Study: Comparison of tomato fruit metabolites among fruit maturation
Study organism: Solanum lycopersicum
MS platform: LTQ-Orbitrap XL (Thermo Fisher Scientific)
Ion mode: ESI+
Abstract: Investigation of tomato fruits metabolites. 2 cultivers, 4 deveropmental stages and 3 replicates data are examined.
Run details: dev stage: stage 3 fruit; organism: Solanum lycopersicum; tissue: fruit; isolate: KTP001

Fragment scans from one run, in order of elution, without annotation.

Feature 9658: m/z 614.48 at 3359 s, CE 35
Ion at 415.06, int. 100; Ion at 597.06, int. 12

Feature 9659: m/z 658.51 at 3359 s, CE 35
Ion at 459.13, int. 100; Ion at 641.04, int. 13

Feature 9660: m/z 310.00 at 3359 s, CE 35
Ion at 201.85, int. 3; Ion at 203.84, int. 5; Ion at 243.90, int. 11;
Ion at 245.91, int. 24; Ion at 267.84, int. 32; Ion at 281.90, int. 73;
Ion at 291.98, int. 11; Ion at 309.88, int. 100

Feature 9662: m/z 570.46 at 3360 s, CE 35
Ion at 371.07, int. 100; Ion at 553.06, int. 20

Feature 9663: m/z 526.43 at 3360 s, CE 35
Ion at 327.06, int. 100; Ion at 508.94, int. 47

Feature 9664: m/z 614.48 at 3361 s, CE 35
Ion at 415.13, int. 100; Ion at 596.97, int. 16

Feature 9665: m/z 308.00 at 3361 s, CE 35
Ion at 201.96, int. 9; Ion at 208.95, int. 3; Ion at 243.95, int. 38;
Ion at 244.96, int. 7; Ion at 265.79, int. 27; Ion at 279.91, int. 71;
Ion at 289.92, int. 7; Ion at 307.94, int. 100

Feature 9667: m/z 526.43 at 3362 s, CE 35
Ion at 327.01, int. 100; Ion at 508.92, int. 49

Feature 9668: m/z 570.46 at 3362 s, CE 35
Ion at 371.13, int. 100; Ion at 552.96, int. 22

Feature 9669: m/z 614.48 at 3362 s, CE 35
Ion at 415.07, int. 100; Ion at 597.05, int. 16

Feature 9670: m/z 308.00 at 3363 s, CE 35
Ion at 201.91, int. 10; Ion at 209.00, int. 3; Ion at 243.89, int. 37;
Ion at 245.07, int. 5; Ion at 265.79, int. 31; Ion at 279.87, int. 65;
Ion at 290.00, int. 7; Ion at 307.88, int. 100

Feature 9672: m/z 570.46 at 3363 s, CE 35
Ion at 371.11, int. 100; Ion at 552.96, int. 23

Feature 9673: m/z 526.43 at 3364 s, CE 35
Ion at 327.13, int. 100; Ion at 508.41, int. 4; Ion at 509.03, int. 43

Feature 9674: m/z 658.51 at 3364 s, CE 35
Ion at 459.10, int. 100; Ion at 641.10, int. 15

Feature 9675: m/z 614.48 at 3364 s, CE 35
Ion at 415.10, int. 100; Ion at 597.13, int. 16

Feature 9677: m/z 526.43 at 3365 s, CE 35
Ion at 327.05, int. 100; Ion at 508.43, int. 6; Ion at 509.04, int. 42

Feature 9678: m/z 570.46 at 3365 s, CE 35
Ion at 371.10, int. 100; Ion at 552.96, int. 23

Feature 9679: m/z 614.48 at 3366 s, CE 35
Ion at 415.06, int. 100; Ion at 596.99, int. 20

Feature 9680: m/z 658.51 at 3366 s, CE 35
Ion at 459.11, int. 100; Ion at 641.03, int. 18

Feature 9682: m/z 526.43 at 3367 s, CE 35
Ion at 327.05, int. 100; Ion at 508.94, int. 50

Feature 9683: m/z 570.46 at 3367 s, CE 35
Ion at 371.10, int. 100; Ion at 553.01, int. 26

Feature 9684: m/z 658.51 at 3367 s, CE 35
Ion at 459.12, int. 100; Ion at 641.18, int. 13

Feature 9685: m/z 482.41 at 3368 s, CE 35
Ion at 283.12, int. 98; Ion at 465.00, int. 100

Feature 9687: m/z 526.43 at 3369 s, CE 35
Ion at 327.13, int. 100; Ion at 508.93, int. 48

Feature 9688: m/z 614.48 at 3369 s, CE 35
Ion at 415.16, int. 100; Ion at 597.03, int. 19

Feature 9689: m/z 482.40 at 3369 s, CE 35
Ion at 283.09, int. 99; Ion at 464.95, int. 100

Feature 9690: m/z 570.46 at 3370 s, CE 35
Ion at 371.14, int. 100; Ion at 553.13, int. 22

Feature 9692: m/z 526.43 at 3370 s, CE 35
Ion at 327.14, int. 100; Ion at 508.97, int. 48

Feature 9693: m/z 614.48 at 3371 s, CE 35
Ion at 415.09, int. 100; Ion at 597.00, int. 18

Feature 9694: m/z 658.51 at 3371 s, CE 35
Ion at 459.11, int. 100; Ion at 641.18, int. 16
